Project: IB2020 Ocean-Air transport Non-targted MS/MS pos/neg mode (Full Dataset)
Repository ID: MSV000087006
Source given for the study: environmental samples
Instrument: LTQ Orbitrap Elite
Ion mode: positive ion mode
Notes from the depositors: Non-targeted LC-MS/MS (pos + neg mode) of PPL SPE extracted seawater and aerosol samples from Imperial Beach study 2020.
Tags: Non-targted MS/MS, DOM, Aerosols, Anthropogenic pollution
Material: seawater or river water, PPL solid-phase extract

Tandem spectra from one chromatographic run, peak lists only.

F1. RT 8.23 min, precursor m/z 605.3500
Vs (over 50%): 605.3477

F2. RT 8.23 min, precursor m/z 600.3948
Vs (over 50%): 257.1728 | S (15 to 50%): 460.0664; 447.7946; 393.9164; 389.1671; 345.0872; 285.9143; 284.9911; 262.1177; 174.9256; 172.9223; 142.8303; 79.8908 | M (4 to 15%): 311.7841

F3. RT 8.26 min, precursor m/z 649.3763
Vs (over 50%): 649.3737 | W (up to 4%): 350.2362; 349.2344; 195.0019; 184.0722; 104.1062

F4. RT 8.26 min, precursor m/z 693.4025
Vs (over 50%): 693.4003

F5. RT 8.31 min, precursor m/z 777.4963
Vs (over 50%): 777.4933 | W (up to 4%): 777.6697

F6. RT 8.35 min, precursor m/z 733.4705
Vs (over 50%): 733.4677

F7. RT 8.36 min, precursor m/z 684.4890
Vs (over 50%): 323.2561 | M (4 to 15%): 609.7373; 487.9453; 322.8159; 305.2445; 133.0847; 89.0588 | W (up to 4%): 555.6390; 366.7829; 278.0422; 197.8468; 184.0714; 177.8090; 108.0438

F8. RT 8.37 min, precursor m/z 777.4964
Vs (over 50%): 777.4933 | W (up to 4%): 607.1387; 522.3046; 522.2396; 184.0728; 132.1018; 104.1062

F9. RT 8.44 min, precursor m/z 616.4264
Vs (over 50%): 227.1631 | S (15 to 50%): 488.3581; 236.1478 | M (4 to 15%): 470.3450; 241.1786; 211.1673 | W (up to 4%): 562.9946; 557.1527; 295.0463; 271.1887; 243.1575; 214.1762; 185.1527; 133.0850

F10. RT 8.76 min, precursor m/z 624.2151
Vs (over 50%): 337.2722; 184.0724 | S (15 to 50%): 355.2824; 104.1062 | M (4 to 15%): 496.3579; 472.5257; 441.5106; 416.1414; 398.0403; 350.3542; 317.8386; 263.2373; 107.0855; 89.8728

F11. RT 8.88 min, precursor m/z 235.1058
Vs (over 50%): 235.1055; 151.0385 | S (15 to 50%): 111.0532 | W (up to 4%): 152.0418

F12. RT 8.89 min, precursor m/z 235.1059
Vs (over 50%): 235.1053 | S (15 to 50%): 151.0385; 111.0531 | W (up to 4%): 152.0417

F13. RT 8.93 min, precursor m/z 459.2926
Vs (over 50%): 459.2907 | W (up to 4%): 315.1764

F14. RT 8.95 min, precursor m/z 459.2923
Vs (over 50%): 459.2910 | W (up to 4%): 287.1448

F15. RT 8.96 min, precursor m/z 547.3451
Vs (over 50%): 547.3388 | W (up to 4%): 511.3241; 419.2375; 236.1477; 133.0848; 104.1059; 89.0592

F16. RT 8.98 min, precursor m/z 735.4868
Vs (over 50%): 735.4834 | W (up to 4%): 333.9464

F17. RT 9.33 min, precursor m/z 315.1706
Vs (over 50%): 315.1689; 170.0848 | S (15 to 50%): 154.1077 | W (up to 4%): 283.1119; 251.0569; 186.1640; 181.0859; 153.1015; 115.9669; 114.9606

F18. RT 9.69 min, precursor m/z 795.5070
Vs (over 50%): 795.5042

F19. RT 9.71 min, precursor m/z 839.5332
Vs (over 50%): 839.5322 | S (15 to 50%): 527.2340; 198.9734 | M (4 to 15%): 199.1322; 191.2443; 184.0728 | W (up to 4%): 690.2290; 676.9932; 509.6998; 363.3754; 334.7626; 307.1008; 217.0285; 210.9149

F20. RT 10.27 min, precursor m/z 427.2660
Vs (over 50%): 409.3072; 282.2787; 231.0606

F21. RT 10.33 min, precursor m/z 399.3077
Vs (over 50%): 399.3077 | M (4 to 15%): 399.2724 | W (up to 4%): 399.1806

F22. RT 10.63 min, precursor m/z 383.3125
Vs (over 50%): 383.3124 | M (4 to 15%): 383.2772

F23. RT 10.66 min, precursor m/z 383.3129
Vs (over 50%): 383.3123 | M (4 to 15%): 383.2751

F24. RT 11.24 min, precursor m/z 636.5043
Vs (over 50%): 477.3180; 337.3092 | S (15 to 50%): 381.1517; 338.3114; 183.0626 | M (4 to 15%): 606.2725; 455.3354; 251.9928; 213.1401; 198.9587; 159.8487; 127.1213 | W (up to 4%): 490.8232; 359.1700

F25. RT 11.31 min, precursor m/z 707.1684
Vs (over 50%): 707.1625 | S (15 to 50%): 580.3516; 533.3738; 519.3553; 454.2175; 453.2122; 423.1943; 417.8892; 185.1992; 134.0708; 65.8975 | M (4 to 15%): 662.5161; 421.3410; 411.7010

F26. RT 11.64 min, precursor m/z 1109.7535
Vs (over 50%): 1109.7466 | M (4 to 15%): 385.1776; 361.2482; 228.2030; 227.1998 | W (up to 4%): 973.0941; 957.4897; 795.4293; 715.6304; 693.5338; 386.1799; 330.8293; 325.2708; 114.8953

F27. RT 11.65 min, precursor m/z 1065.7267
Vs (over 50%): 1065.7230 | M (4 to 15%): 1066.0078; 1065.9166

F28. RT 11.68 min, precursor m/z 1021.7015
Vs (over 50%): 1021.6969 | M (4 to 15%): 1021.9621; 1021.8819

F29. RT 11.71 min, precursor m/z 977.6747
Vs (over 50%): 977.6707 | W (up to 4%): 977.9205; 977.8445

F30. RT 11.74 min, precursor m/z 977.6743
Vs (over 50%): 977.6697 | W (up to 4%): 977.9197; 977.8414

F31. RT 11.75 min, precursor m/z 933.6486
Vs (over 50%): 933.6446 | W (up to 4%): 933.8779; 933.8035

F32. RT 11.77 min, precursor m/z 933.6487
Vs (over 50%): 933.6438 | W (up to 4%): 659.3610

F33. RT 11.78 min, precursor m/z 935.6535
Vs (over 50%): 935.6494; 933.6431 | M (4 to 15%): 933.8006; 659.3571 | W (up to 4%): 681.3425; 497.3050

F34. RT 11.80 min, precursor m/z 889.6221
Vs (over 50%): 889.6196

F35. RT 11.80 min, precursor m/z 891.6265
Vs (over 50%): 891.6237; 889.6177 | W (up to 4%): 889.8346

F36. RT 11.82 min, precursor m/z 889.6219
Vs (over 50%): 889.6183 | W (up to 4%): 889.8354; 889.7681

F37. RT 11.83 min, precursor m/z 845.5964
Vs (over 50%): 845.5923

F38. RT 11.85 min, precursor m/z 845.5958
Vs (over 50%): 845.5917 | W (up to 4%): 845.7925

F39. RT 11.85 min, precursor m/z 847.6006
Vs (over 50%): 847.5972; 845.5916 | W (up to 4%): 845.7921; 845.7289

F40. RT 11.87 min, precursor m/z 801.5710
Vs (over 50%): 801.5668 | W (up to 4%): 801.7523; 801.6938

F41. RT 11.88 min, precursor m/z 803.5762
Vs (over 50%): 803.5714; 801.5656 | W (up to 4%): 801.6922

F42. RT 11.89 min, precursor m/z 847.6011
Vs (over 50%): 847.5982 | M (4 to 15%): 485.2506; 227.1996; 69.0446 | W (up to 4%): 820.6260; 470.9431; 399.2380; 385.1726; 351.1241; 335.0959; 312.8949; 295.2698; 216.0237; 196.9291

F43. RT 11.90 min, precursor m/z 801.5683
Vs (over 50%): 801.5656

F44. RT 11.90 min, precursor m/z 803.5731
Vs (over 50%): 803.5718; 801.5659 | W (up to 4%): 801.6926

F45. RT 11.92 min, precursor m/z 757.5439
Vs (over 50%): 757.5402 | W (up to 4%): 557.3615

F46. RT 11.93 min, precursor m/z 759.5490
Vs (over 50%): 759.5455; 757.5396

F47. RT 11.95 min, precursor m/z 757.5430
Vs (over 50%): 757.5399 | W (up to 4%): 557.3614

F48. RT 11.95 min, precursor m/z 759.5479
Vs (over 50%): 759.5456; 757.5397

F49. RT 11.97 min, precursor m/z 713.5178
Vs (over 50%): 713.5146

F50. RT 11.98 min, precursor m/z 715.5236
Vs (over 50%): 715.5196 | S (15 to 50%): 713.5135

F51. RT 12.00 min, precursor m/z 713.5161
Vs (over 50%): 713.5139

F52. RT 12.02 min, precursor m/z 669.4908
Vs (over 50%): 669.4884

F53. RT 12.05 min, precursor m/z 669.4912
Vs (over 50%): 669.4880

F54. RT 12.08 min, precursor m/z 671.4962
Vs (over 50%): 671.4941; 670.4912 | W (up to 4%): 671.6361; 671.5961; 670.6329

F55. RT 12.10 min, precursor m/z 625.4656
Vs (over 50%): 625.4623

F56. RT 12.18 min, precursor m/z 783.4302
Vs (over 50%): 555.2183 | S (15 to 50%): 783.4258 | M (4 to 15%): 556.2223; 329.0259; 273.1791; 270.9846

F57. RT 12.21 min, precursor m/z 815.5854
Vs (over 50%): 815.5807 | W (up to 4%): 616.4020; 615.4025; 571.5377; 189.0971; 149.9908

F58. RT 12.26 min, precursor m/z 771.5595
Vs (over 50%): 771.5560 | W (up to 4%): 572.3837; 571.3776; 104.1063

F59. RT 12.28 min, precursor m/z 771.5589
Vs (over 50%): 771.5557 | W (up to 4%): 572.3761; 571.3786; 104.1063

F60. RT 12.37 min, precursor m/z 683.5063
Vs (over 50%): 683.5028 | W (up to 4%): 483.3276

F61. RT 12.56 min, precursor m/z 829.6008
Vs (over 50%): 829.5975 | W (up to 4%): 629.4142

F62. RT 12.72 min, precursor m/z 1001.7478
Vs (over 50%): 1001.7419 | S (15 to 50%): 701.4771 | M (4 to 15%): 702.4763 | W (up to 4%): 829.6664; 799.5740; 799.4352; 735.3628; 544.8547; 437.2955; 410.1210; 321.9288; 255.1609; 223.7738; 125.8741

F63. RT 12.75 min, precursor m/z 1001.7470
Vs (over 50%): 1001.7422 | S (15 to 50%): 701.4791 | M (4 to 15%): 702.4746 | W (up to 4%): 885.3161; 664.9645; 518.4394; 292.0865; 176.9541; 169.8459; 136.1805; 79.9071; 63.8900; 56.9446

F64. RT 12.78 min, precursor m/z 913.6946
Vs (over 50%): 913.6893 | S (15 to 50%): 614.4286; 613.4253 | W (up to 4%): 911.1617; 797.3887; 615.4285; 598.1542; 576.4903; 511.4464; 418.0302; 383.6550; 331.1701; 57.9492

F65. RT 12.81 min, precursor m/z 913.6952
Vs (over 50%): 913.6913 | S (15 to 50%): 613.4266 | M (4 to 15%): 771.5386; 727.9637; 636.1575; 437.7562; 235.0554 | W (up to 4%): 797.5800; 399.7999; 291.9540; 226.9706; 196.0742; 55.0581; 51.9985

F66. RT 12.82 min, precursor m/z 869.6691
Vs (over 50%): 869.6639 | S (15 to 50%): 569.3995 | M (4 to 15%): 570.4025 | W (up to 4%): 801.7537; 612.8049; 518.1351; 479.7767; 340.2031; 331.1289; 189.2222; 185.0235

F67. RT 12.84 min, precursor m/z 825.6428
Vs (over 50%): 825.6392; 525.3739 | M (4 to 15%): 526.3770

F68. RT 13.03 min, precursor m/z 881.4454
Vs (over 50%): 881.4415; 605.2338; 603.2180 | S (15 to 50%): 606.2369; 604.2203; 329.0258; 323.1942; 321.1783; 270.9847 | M (4 to 15%): 288.9955 | W (up to 4%): 503.2933; 324.1967; 322.1821; 227.2007

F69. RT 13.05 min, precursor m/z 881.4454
Vs (over 50%): 881.4406; 605.2333; 603.2182 | S (15 to 50%): 606.2366; 604.2213; 329.0264; 270.9847 | M (4 to 15%): 323.1940; 321.1783; 288.9962 | W (up to 4%): 603.3390; 324.1984; 255.2306; 227.1998

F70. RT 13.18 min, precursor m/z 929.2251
Vs (over 50%): 929.2198 | S (15 to 50%): 227.2000 | M (4 to 15%): 728.4814; 636.9479; 548.4154; 542.0070; 350.4181; 278.8243; 183.9254; 149.9280; 110.0702; 105.1171; 91.1171; 85.8975

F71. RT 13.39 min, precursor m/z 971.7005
Vs (over 50%): 971.6954 | W (up to 4%): 578.2880; 566.4479; 464.2081; 439.2716; 435.4467; 434.7409; 418.8996; 317.9867; 309.2763; 273.8726; 131.9122; 95.9081; 76.0093

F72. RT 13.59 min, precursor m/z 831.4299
Vs (over 50%): 831.4262; 603.2189; 555.2188 | S (15 to 50%): 270.9847 | M (4 to 15%): 604.2256; 556.2216; 329.0272; 321.1787; 288.9957; 273.1799

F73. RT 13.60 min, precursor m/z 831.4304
Vs (over 50%): 831.4258; 603.2179; 555.2184 | S (15 to 50%): 556.2218; 270.9850 | M (4 to 15%): 604.2203; 329.0270; 321.1788; 288.9949; 273.1792 | W (up to 4%): 355.0665; 299.0635; 239.0916

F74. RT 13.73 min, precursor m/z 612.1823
Vs (over 50%): 357.0665; 355.0686; 239.0942 | S (15 to 50%): 420.9937; 375.0764; 356.0694; 301.0581; 300.0605; 299.0604; 285.0090; 241.0909; 240.0947; 167.0546; 91.0568

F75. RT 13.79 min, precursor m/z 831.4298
Vs (over 50%): 831.4266; 603.2180; 555.2177 | S (15 to 50%): 270.9855 | M (4 to 15%): 604.2152; 556.2227; 329.0246; 321.1776; 273.1782 | W (up to 4%): 740.0892; 455.2379; 356.0801; 192.0365; 117.8575

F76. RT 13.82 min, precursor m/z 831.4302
Vs (over 50%): 831.4257; 603.2185; 555.2187 | S (15 to 50%): 604.2217; 556.2211; 270.9849 | M (4 to 15%): 329.0262; 321.1791; 273.1791 | W (up to 4%): 288.9949; 230.9922

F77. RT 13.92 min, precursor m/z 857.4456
Vs (over 50%): 555.2181 | S (15 to 50%): 857.4420; 629.2328; 270.9845 | M (4 to 15%): 556.2200; 347.1943; 329.0263; 273.1792 | W (up to 4%): 630.2401; 603.2101; 581.2395; 288.9952

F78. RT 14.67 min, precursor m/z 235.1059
Vs (over 50%): 235.1044 | S (15 to 50%): 151.0383; 111.0529 | M (4 to 15%): 217.1220; 207.0528; 179.1059; 175.1106; 175.0744 | W (up to 4%): 217.0828; 207.1003; 203.0692; 193.0844; 189.1272; 189.0900

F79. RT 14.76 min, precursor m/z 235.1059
Vs (over 50%): 235.1058 | S (15 to 50%): 151.0384; 111.0531 | M (4 to 15%): 179.1056 | W (up to 4%): 217.1212; 217.0857; 207.1015; 207.0538; 189.1267; 189.0907; 188.9601; 175.1116; 175.0748; 161.0956

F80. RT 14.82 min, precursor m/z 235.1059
Vs (over 50%): 235.1061 | S (15 to 50%): 151.0382; 111.0531 | M (4 to 15%): 217.1217; 179.1057; 175.0742 | W (up to 4%): 217.1590; 217.0835; 207.0527; 193.0863; 189.1258; 189.0902; 175.1119; 161.0956

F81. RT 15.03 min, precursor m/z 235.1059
Vs (over 50%): 235.1051; 151.0383 | S (15 to 50%): 111.0530 | M (4 to 15%): 217.1209; 179.1057; 175.0744 | W (up to 4%): 217.0846; 207.1002; 193.1215; 189.1260; 189.0904; 175.1108; 161.0956; 147.0798

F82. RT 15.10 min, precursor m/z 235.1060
Vs (over 50%): 235.1060 | S (15 to 50%): 151.0382; 111.0530 | M (4 to 15%): 217.1214; 189.0910; 179.1054; 175.1104; 175.0739 | W (up to 4%): 217.0852; 207.1011; 193.0862; 189.1274; 161.0964; 161.0598
